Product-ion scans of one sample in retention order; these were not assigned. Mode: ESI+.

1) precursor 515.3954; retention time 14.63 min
{"x": [71.0854, 83.0849, 85.1009, 95.0850, 109.1019, 112.0281, 121.0335, 131.0011, 149.0113, 223.0488, 231.1423, 232.1448, 239.2395, 240.1484, 295.1941, 296.1989, 313.2042, 313.2728, 314.2081, 331.2157, 350.2578, 350.7591, 351.2615, 359.2624, 387.2419, 388.2449, 405.2532, 515.3947],
 "rel_int": [37, 28, 68, 48, 28, 309, 28, 143, 48, 236, 357, 28, 26, 68, 161, 27, 133, 46, 26, 97, 999, 405, 120, 34, 185, 36, 46, 440]}

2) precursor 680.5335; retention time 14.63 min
{"x": [231.1429, 240.1492, 350.2578, 350.7597, 351.2613, 352.2557, 353.2661, 354.2697, 359.2635, 387.2408, 515.3953, 515.8975, 516.3991, 516.9012],
 "rel_int": [162, 20, 935, 404, 103, 31, 999, 172, 27, 33, 452, 277, 108, 28]}

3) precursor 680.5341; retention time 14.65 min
{"x": [231.1428, 240.1484, 313.2739, 350.2581, 350.7599, 351.2610, 352.2563, 353.2660, 354.2695, 359.2629, 387.2420, 515.3951, 515.8965, 516.3990, 516.9017],
 "rel_int": [164, 23, 24, 920, 377, 92, 32, 999, 153, 26, 35, 400, 270, 97, 22]}

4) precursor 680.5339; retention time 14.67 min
{"x": [231.1431, 240.1483, 313.2734, 350.2578, 350.7601, 351.2606, 351.7615, 352.2556, 353.2661, 354.2693, 359.2640, 387.2413, 515.3958, 515.8972, 516.3987, 516.8991],
 "rel_int": [173, 28, 32, 944, 374, 117, 23, 32, 999, 156, 26, 36, 455, 273, 89, 31]}

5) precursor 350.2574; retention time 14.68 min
{"x": [112.0280, 131.0016, 149.0123, 223.0482, 231.1432, 295.1932, 313.2056, 331.2155, 350.2573],
 "rel_int": [95, 318, 98, 80, 116, 163, 182, 142, 999]}

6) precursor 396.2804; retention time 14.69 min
{"x": [85.1003, 112.0281, 121.0341, 123.0553, 131.0011, 149.0126, 223.0501, 231.1431, 295.1948, 313.2047, 331.2164, 350.2572, 350.7594, 351.2592],
 "rel_int": [42, 347, 60, 112, 302, 94, 153, 69, 200, 136, 150, 999, 396, 85]}

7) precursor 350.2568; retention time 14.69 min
{"x": [112.0281, 131.0014, 231.1420, 295.1950, 313.2043, 331.2156, 350.2575],
 "rel_int": [122, 236, 87, 177, 204, 216, 999]}

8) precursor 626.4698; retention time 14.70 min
{"x": [95.0341, 108.0417, 110.0575, 122.0583, 150.0925, 179.1282, 207.1586, 211.1183, 223.1417, 224.1452, 239.1491, 251.1739, 266.1971, 296.1944, 297.1971, 324.2259, 325.2296, 353.2644],
 "rel_int": [124, 55, 60, 53, 39, 258, 42, 143, 313, 45, 49, 101, 75, 999, 168, 269, 42, 139]}

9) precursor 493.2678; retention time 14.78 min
{"x": [82.9805, 98.9756, 112.9913, 131.0015, 149.0125, 167.0226, 223.0495, 401.2222, 402.2233, 419.2322, 493.2709],
 "rel_int": [50, 83, 129, 999, 258, 48, 111, 497, 77, 174, 45]}

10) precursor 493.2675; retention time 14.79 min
{"x": [82.9803, 98.9755, 100.9918, 112.9911, 131.0016, 132.0058, 149.0122, 167.0233, 223.0502, 401.2225, 402.2242, 419.2333, 493.2680],
 "rel_int": [30, 67, 60, 115, 999, 26, 271, 36, 39, 294, 68, 102, 46]}

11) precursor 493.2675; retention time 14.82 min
{"x": [82.9802, 98.9748, 100.9905, 112.9908, 131.0013, 149.0117, 167.0228, 401.2202, 402.2249, 419.2299],
 "rel_int": [49, 52, 45, 98, 999, 314, 46, 401, 79, 127]}

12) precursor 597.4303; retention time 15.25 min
{"x": [95.0344, 108.0419, 110.0573, 122.0587, 150.0882, 179.1275, 207.1596, 211.1190, 212.2007, 223.1429, 239.1502, 251.1736, 266.1971, 294.2278, 296.1939, 297.1968, 324.2253, 325.2278, 344.2145, 570.3314],
 "rel_int": [234, 93, 65, 71, 89, 199, 197, 188, 52, 336, 106, 324, 112, 62, 999, 100, 838, 175, 65, 71]}

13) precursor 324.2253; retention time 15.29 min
{"x": [95.0338, 102.0911, 108.0423, 122.0576, 178.1205, 207.1597, 208.1640, 239.1498, 251.1733, 252.1758, 294.2271, 324.2263],
 "rel_int": [168, 999, 124, 110, 54, 473, 57, 282, 390, 55, 146, 280]}

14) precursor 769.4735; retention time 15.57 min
{"x": [168.0580, 186.0690, 188.0470, 195.0016, 212.1990, 338.1612, 356.1740, 357.1760, 366.1947, 384.2047, 385.2095, 696.4201, 769.4725],
 "rel_int": [22, 27, 23, 27, 25, 135, 341, 33, 110, 274, 45, 61, 999]}

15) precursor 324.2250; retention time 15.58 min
{"x": [95.0339, 108.0421, 110.0575, 122.0571, 150.0895, 164.1047, 178.1206, 207.1594, 208.1624, 222.1478, 239.1498, 240.1528, 251.1731, 252.1766, 262.2146, 280.2620, 294.2278, 295.2302, 324.2268],
 "rel_int": [214, 192, 73, 187, 64, 55, 78, 999, 137, 69, 724, 110, 934, 135, 63, 86, 395, 92, 731]}

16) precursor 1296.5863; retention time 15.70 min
{"x": [637.3053, 638.3079, 659.2872, 659.7898, 660.2914, 661.2903, 974.9336, 975.4474, 977.4355, 977.9380, 978.4357, 978.9372, 1292.5765, 1293.0781, 1293.5836, 1293.9159, 1294.0896, 1294.2483, 1294.5823, 1294.9176, 1296.5874],
 "rel_int": [47, 28, 999, 26, 357, 77, 39, 35, 182, 200, 107, 40, 57, 132, 132, 49, 95, 53, 88, 22, 536]}

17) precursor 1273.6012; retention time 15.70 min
{"x": [581.2430, 582.2465, 637.3049, 638.3086, 639.3118, 1273.6018],
 "rel_int": [134, 43, 999, 347, 71, 486]}

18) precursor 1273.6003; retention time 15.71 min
{"x": [581.2433, 582.2467, 637.3057, 638.3092, 639.3121, 1273.6017],
 "rel_int": [139, 39, 999, 327, 66, 430]}

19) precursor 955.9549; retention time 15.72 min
{"x": [525.1822, 581.2430, 582.2466, 637.3049, 638.3084, 639.3113],
 "rel_int": [26, 320, 90, 999, 372, 76]}

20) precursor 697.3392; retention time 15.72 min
{"x": [147.1175, 239.0450, 337.0237, 393.0873, 394.0903, 469.1204, 525.1817, 526.1846, 581.2422, 582.2462, 637.3046, 638.3074, 639.3104, 656.2740, 659.2863, 660.2916],
 "rel_int": [120, 37, 211, 285, 56, 45, 188, 71, 475, 185, 999, 365, 88, 49, 378, 98]}

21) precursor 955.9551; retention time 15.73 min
{"x": [525.1813, 581.2437, 582.2466, 637.3057, 638.3093, 639.3126],
 "rel_int": [34, 342, 105, 999, 366, 71]}

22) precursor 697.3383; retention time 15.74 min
{"x": [147.1174, 239.0471, 337.0243, 393.0874, 394.0916, 469.1174, 525.1806, 526.1816, 581.2443, 582.2499, 637.3047, 638.3099, 659.2886, 660.2892, 665.2802, 665.7859],
 "rel_int": [140, 68, 214, 304, 50, 50, 243, 69, 491, 144, 999, 349, 442, 161, 54, 51]}

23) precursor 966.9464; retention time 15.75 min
{"x": [213.2096, 283.2743, 300.2784, 301.2814, 330.2774, 581.2436, 582.2470, 637.3055, 638.3083, 639.3132, 654.3289, 659.2869, 660.2903, 661.2926, 966.9474],
 "rel_int": [112, 75, 372, 86, 67, 341, 105, 999, 406, 103, 45, 843, 277, 59, 873]}

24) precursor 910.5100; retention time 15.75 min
{"x": [73.0517, 86.0599, 86.0960, 100.0762, 114.0916, 156.1384, 157.1464, 158.1495, 189.1361, 201.1594, 212.2023, 214.1799, 227.2125, 228.2142, 244.2147, 245.2182, 274.2132, 275.2156, 581.2415, 637.3035, 638.3068, 880.5149, 910.5087],
 "rel_int": [24, 37, 21, 29, 30, 28, 424, 36, 54, 36, 33, 32, 162, 27, 999, 147, 159, 31, 34, 63, 21, 22, 34]}

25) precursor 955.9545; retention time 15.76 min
{"x": [286.2622, 525.1828, 581.2446, 582.2474, 637.3062, 638.3099, 639.3137],
 "rel_int": [29, 31, 341, 108, 999, 365, 77]}

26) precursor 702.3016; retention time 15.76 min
{"x": [147.1175, 659.2875, 660.2903, 661.2932, 702.3007],
 "rel_int": [76, 999, 521, 117, 190]}

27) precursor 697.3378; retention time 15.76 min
{"x": [147.1174, 239.0476, 337.0242, 393.0865, 394.0913, 469.1190, 525.1811, 526.1877, 581.2434, 582.2472, 637.3062, 638.3112, 639.3113, 659.2874, 660.2919],
 "rel_int": [100, 54, 215, 344, 54, 55, 204, 65, 506, 178, 999, 354, 68, 591, 160]}

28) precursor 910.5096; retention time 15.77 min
{"x": [73.0522, 86.0601, 114.0913, 128.1079, 156.1387, 157.1466, 158.1495, 189.1361, 201.1593, 212.2019, 214.1805, 227.2126, 228.2151, 244.2149, 245.2187, 274.2129, 275.2152, 581.2445, 637.3071, 638.3080, 784.8970, 910.5115],
 "rel_int": [24, 40, 28, 22, 35, 421, 39, 42, 23, 35, 29, 157, 27, 999, 127, 151, 27, 49, 51, 20, 24, 25]}

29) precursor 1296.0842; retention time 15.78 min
{"x": [637.3066, 638.3090, 659.2880, 659.7908, 660.2919, 661.2944, 974.9412, 975.4399, 977.4367, 977.9375, 978.4385, 978.9409, 1292.5773, 1293.0814, 1293.5813, 1294.0876, 1296.0873],
 "rel_int": [41, 23, 999, 33, 359, 75, 22, 20, 181, 190, 120, 44, 36, 59, 67, 48, 419]}

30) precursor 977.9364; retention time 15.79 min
{"x": [637.3068, 659.2872, 660.2911, 661.2943, 677.2962, 974.4276, 974.9327, 975.4369, 975.9355, 977.9376],
 "rel_int": [52, 999, 366, 84, 21, 35, 71, 60, 42, 781]}

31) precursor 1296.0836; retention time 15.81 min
{"x": [637.3055, 638.3085, 659.2873, 659.7877, 660.2902, 661.2931, 677.2969, 975.4555, 977.4338, 977.9359, 978.4377, 978.9426, 979.4398, 1292.5760, 1293.0886, 1293.5967, 1294.0947, 1296.0861],
 "rel_int": [45, 21, 999, 46, 401, 78, 22, 20, 231, 235, 155, 44, 21, 23, 43, 63, 39, 446]}

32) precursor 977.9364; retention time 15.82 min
{"x": [637.3026, 659.2858, 659.7860, 660.2901, 661.2931, 931.4921, 974.9398, 975.4441, 975.9446, 977.9362],
 "rel_int": [77, 999, 20, 382, 79, 30, 70, 59, 39, 899]}

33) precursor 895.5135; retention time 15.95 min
{"x": [232.1670, 234.1843, 237.0408, 248.1604, 250.1780, 254.0463, 256.0617, 265.1886, 294.1780, 336.1110, 337.1191, 338.1256, 355.1287, 369.1310, 623.3182, 893.5154, 895.5133],
 "rel_int": [56, 64, 46, 90, 130, 42, 71, 101, 43, 165, 151, 138, 69, 67, 77, 97, 999]}

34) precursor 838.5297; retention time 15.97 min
{"x": [184.1698, 212.2011, 234.1824, 255.0886, 283.1196, 298.1439, 326.1753, 327.1792, 328.1413, 356.1732, 357.1748, 397.1990, 415.2082, 425.2320, 426.2362, 443.2402, 492.2731, 510.2822, 583.3357, 584.3389, 611.3688, 652.3924, 653.3962, 680.4252, 765.4774, 835.5813, 836.5840, 838.5293],
 "rel_int": [31, 56, 28, 32, 80, 42, 83, 20, 110, 205, 28, 44, 34, 78, 23, 61, 21, 24, 79, 32, 29, 94, 43, 55, 48, 33, 45, 999]}

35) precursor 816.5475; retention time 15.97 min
{"x": [184.1688, 212.2005, 213.2048, 262.1608, 272.1801, 288.1492, 289.1532, 306.1607, 316.1809, 317.1828, 334.1913, 335.1944, 357.2072, 360.1826, 375.2185, 385.2394, 403.2518, 404.2529, 543.3432, 544.3448, 545.3488, 571.3745, 572.3767],
 "rel_int": [83, 219, 43, 26, 38, 455, 51, 137, 845, 143, 309, 46, 33, 40, 40, 66, 62, 23, 999, 250, 44, 456, 124]}

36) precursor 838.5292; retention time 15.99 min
{"x": [212.2011, 234.1831, 255.0898, 283.1212, 298.1436, 326.1748, 328.1421, 338.1634, 356.1732, 357.1768, 397.1994, 415.2118, 425.2314, 443.2411, 492.2712, 510.2851, 565.3245, 583.3351, 584.3403, 611.3705, 652.3945, 653.3987, 680.4272, 681.4258, 765.4798, 835.5790, 836.5854, 838.5292],
 "rel_int": [64, 37, 55, 130, 78, 109, 163, 27, 317, 42, 60, 48, 102, 74, 40, 25, 34, 97, 28, 39, 144, 53, 52, 27, 65, 33, 38, 999]}

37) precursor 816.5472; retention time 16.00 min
{"x": [184.1707, 212.2012, 288.1501, 289.1532, 306.1609, 316.1812, 317.1852, 334.1915, 335.1963, 357.2076, 375.2172, 385.2422, 403.2542, 543.3442, 544.3478, 571.3756, 572.3792],
 "rel_int": [80, 233, 424, 66, 148, 839, 101, 332, 59, 34, 51, 47, 55, 999, 255, 405, 139]}

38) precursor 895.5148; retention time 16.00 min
{"x": [152.9487, 178.1205, 180.9793, 198.9898, 232.1667, 234.1826, 236.0336, 238.0478, 248.1618, 250.1789, 256.0619, 265.1870, 322.1102, 324.1229, 336.1115, 337.1198, 338.1255, 354.1205, 355.1288, 368.1245, 369.1319, 385.1281, 623.3165, 895.5143],
 "rel_int": [36, 50, 29, 58, 68, 97, 54, 67, 98, 126, 78, 99, 65, 52, 167, 154, 134, 69, 48, 92, 55, 45, 57, 999]}

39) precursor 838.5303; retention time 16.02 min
{"x": [212.2010, 234.1816, 283.1211, 298.1454, 326.1756, 328.1426, 356.1742, 397.2014, 415.2136, 425.2313, 443.2421, 583.3367, 611.3696, 652.3947, 653.3917, 680.4240, 765.4788, 836.5886, 838.5294],
 "rel_int": [49, 33, 73, 61, 103, 115, 208, 34, 36, 77, 54, 64, 40, 108, 36, 54, 60, 71, 999]}

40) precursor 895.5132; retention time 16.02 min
{"x": [178.1212, 232.1681, 234.1818, 237.0398, 248.1621, 250.1768, 254.0455, 256.0614, 265.1885, 294.1782, 324.1222, 336.1118, 337.1181, 338.1259, 352.1309, 354.1205, 355.1292, 366.1105, 367.1162, 368.1253, 369.1305, 385.1273, 623.3170, 893.5099, 895.5154],
 "rel_int": [52, 55, 59, 33, 50, 82, 42, 63, 83, 41, 32, 149, 136, 112, 35, 54, 56, 40, 39, 76, 49, 46, 66, 71, 999]}

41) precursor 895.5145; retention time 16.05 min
{"x": [178.1209, 232.1669, 234.1838, 236.0343, 238.0488, 248.1639, 250.1789, 254.0462, 256.0619, 265.1901, 278.1849, 294.1808, 336.1122, 337.1194, 338.1255, 351.1220, 354.1217, 355.1287, 366.1093, 368.1248, 369.1302, 385.1277, 623.3184, 893.5123, 895.5136],
 "rel_int": [71, 49, 74, 47, 57, 44, 95, 40, 71, 116, 35, 45, 136, 149, 130, 45, 46, 53, 48, 66, 61, 42, 44, 86, 999]}

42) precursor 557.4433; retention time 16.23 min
{"x": [71.0849, 85.1005, 95.0850, 109.1002, 112.0277, 131.0017, 217.1451, 223.0487, 244.2157, 245.1587, 246.1613, 254.1641, 323.2258, 341.2372, 341.3064, 359.2466, 378.2887, 378.7909, 379.2924, 415.2731, 557.4427],
 "rel_int": [44, 91, 89, 57, 316, 130, 47, 232, 75, 860, 50, 186, 202, 155, 74, 116, 999, 390, 117, 232, 901]}

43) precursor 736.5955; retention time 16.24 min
{"x": [245.1582, 378.2889, 378.7908, 379.2924, 381.2971, 382.3007, 557.4424, 557.9438, 558.4451],
 "rel_int": [55, 448, 223, 68, 999, 175, 233, 165, 69]}

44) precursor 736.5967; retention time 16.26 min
{"x": [245.1575, 378.2885, 378.7902, 379.2918, 381.2965, 382.2999, 557.4406, 557.9426, 558.4437],
 "rel_int": [55, 440, 208, 63, 999, 191, 231, 199, 62]}

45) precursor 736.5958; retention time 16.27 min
{"x": [245.1588, 378.2890, 378.7911, 379.2928, 381.2971, 382.3008, 557.4422, 557.9432, 558.4443],
 "rel_int": [50, 452, 227, 65, 999, 167, 230, 193, 66]}

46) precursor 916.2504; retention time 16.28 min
{"x": [378.2895, 378.7908, 379.2923, 379.7931, 380.2881, 387.2946, 557.4421, 557.9451, 558.4457, 558.9468, 736.5982, 737.0971, 737.5999],
 "rel_int": [999, 456, 128, 22, 21, 23, 542, 395, 144, 48, 42, 39, 28]}

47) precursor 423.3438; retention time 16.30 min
{"x": [112.0278, 123.0551, 131.0017, 149.0109, 223.0501, 245.1595, 323.2233, 341.2368, 359.2464, 378.2888, 378.7914, 423.3434],
 "rel_int": [161, 77, 196, 50, 72, 50, 75, 123, 66, 623, 249, 999]}

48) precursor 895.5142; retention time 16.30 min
{"x": [178.1202, 219.0327, 232.1689, 234.1840, 236.0331, 237.0427, 238.0497, 248.1618, 250.1778, 254.0441, 256.0615, 265.1891, 294.1801, 322.1078, 324.1245, 336.1108, 337.1190, 338.1252, 351.1203, 352.1290, 354.1214, 355.1301, 368.1251, 369.1330, 385.1266, 623.3190, 893.5153, 895.5157],
 "rel_int": [50, 31, 47, 91, 53, 35, 52, 45, 102, 38, 61, 110, 50, 42, 43, 154, 154, 120, 43, 40, 40, 47, 74, 55, 38, 46, 91, 999]}

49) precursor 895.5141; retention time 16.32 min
{"x": [178.1197, 198.9885, 232.1679, 234.1827, 237.0407, 238.0500, 248.1624, 250.1770, 256.0591, 265.1888, 294.1784, 322.1047, 324.1223, 336.1100, 337.1176, 338.1252, 352.1280, 354.1207, 355.1296, 366.1104, 367.1170, 368.1229, 369.1311, 385.1274, 496.2944, 623.3176, 893.5062, 895.5134],
 "rel_int": [34, 45, 57, 84, 42, 63, 82, 79, 73, 109, 65, 34, 36, 140, 150, 130, 38, 47, 55, 43, 44, 94, 52, 37, 49, 65, 61, 999]}

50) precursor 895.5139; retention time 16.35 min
{"x": [178.1196, 198.9893, 232.1649, 234.1823, 236.0323, 237.0402, 238.0488, 248.1618, 250.1768, 254.0455, 256.0608, 265.1886, 294.1796, 322.1052, 324.1219, 336.1102, 337.1176, 338.1263, 351.1224, 352.1285, 354.1193, 355.1281, 366.1081, 368.1250, 369.1304, 623.3184, 893.5175, 895.5115],
 "rel_int": [50, 30, 55, 78, 43, 50, 39, 54, 92, 37, 49, 92, 49, 53, 36, 153, 172, 135, 48, 34, 49, 38, 54, 78, 54, 55, 66, 999]}

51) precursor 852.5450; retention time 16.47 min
{"x": [212.2006, 269.1034, 283.1192, 312.1612, 326.1759, 342.1592, 356.1741, 425.2322, 443.2445, 597.3520, 598.3540, 666.4078, 779.4921, 852.5455],
 "rel_int": [31, 34, 58, 48, 46, 116, 166, 55, 66, 54, 36, 104, 67, 999]}

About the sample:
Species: Burkholderia
Mass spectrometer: impact
Strain: Burkholderia cenocepacia K56-2
Extract: ethyl acetate
Medium: LB
Data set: Burkholderia trimethoprim LB
Repository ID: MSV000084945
